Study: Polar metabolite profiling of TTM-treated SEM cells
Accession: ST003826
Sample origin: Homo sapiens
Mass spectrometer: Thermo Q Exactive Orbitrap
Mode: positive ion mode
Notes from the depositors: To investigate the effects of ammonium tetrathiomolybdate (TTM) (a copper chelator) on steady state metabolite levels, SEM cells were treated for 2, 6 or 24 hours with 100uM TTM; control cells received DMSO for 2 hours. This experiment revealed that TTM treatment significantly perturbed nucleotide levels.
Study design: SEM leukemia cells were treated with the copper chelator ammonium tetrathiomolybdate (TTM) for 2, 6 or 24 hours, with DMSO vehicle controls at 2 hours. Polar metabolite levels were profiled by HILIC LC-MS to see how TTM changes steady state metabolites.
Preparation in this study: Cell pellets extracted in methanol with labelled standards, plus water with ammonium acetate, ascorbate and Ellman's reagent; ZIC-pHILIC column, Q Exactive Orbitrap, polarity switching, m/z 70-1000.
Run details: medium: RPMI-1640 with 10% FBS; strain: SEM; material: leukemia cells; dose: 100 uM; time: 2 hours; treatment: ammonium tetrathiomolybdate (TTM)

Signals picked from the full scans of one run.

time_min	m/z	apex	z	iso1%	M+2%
10.65	112.095	1.0e5	-	-	-
10.67	273.038	5.7e5	-	-	-
10.67	365.120	3.4e5	-	-	-
10.67	225.080	3.3e5	-	-	-
10.67	324.060	3.1e5	-	-	-
10.67	279.083	2.2e5	-	-	-
10.67	354.140	1.8e5	-	-	-
10.67	329.099	1.5e5	-	-	-
10.67	553.063	1.5e5	-	-	-
10.67	180.045	1.5e5	-	-	-
10.67	184.085	1.4e5	-	-	-
10.67	256.092	1.0e5	-	-	-
10.67	306.119	1.0e5	-	-	-
10.67	488.105	9.1e4	-	-	-
10.69	222.061	6.4e5	-	-	-
10.69	589.012	4.4e5	1	31	-
10.69	340.124	3.5e5	-	-	-
10.69	183.114	2.6e5	-	-	-
10.69	323.109	2.2e5	-	-	-
10.69	691.071	1.8e5	-	-	-
10.69	419.131	1.2e5	-	-	-
10.69	386.109	1.1e5	-	-	-
10.69	184.049	1.0e5	-	-	-
10.69	309.093	1.0e5	-	-	-
10.69	263.051	9.6e4	-	-	-
10.69	112.051	9.3e4	-	-	-
10.71	234.061	6.1e5	-	-	-
10.71	710.038	5.2e5	1	35	-
10.71	318.094	2.2e5	-	-	-
10.71	551.955	1.6e5	-	-	-
10.71	547.001	1.5e5	-	-	-
10.71	147.092	1.3e5	-	-	-
10.71	116.144	1.3e5	-	-	-
10.74	510.009	6.8e5	-	-	-
10.74	264.108	6.1e5	-	-	-
10.74	192.051	4.2e5	-	-	-
10.74	589.954	1.2e5	-	-	-
10.76	440.141	3.9e5	-	-	-
10.76	567.971	3.2e5	-	-	-
10.76	342.083	3.2e5	-	-	-
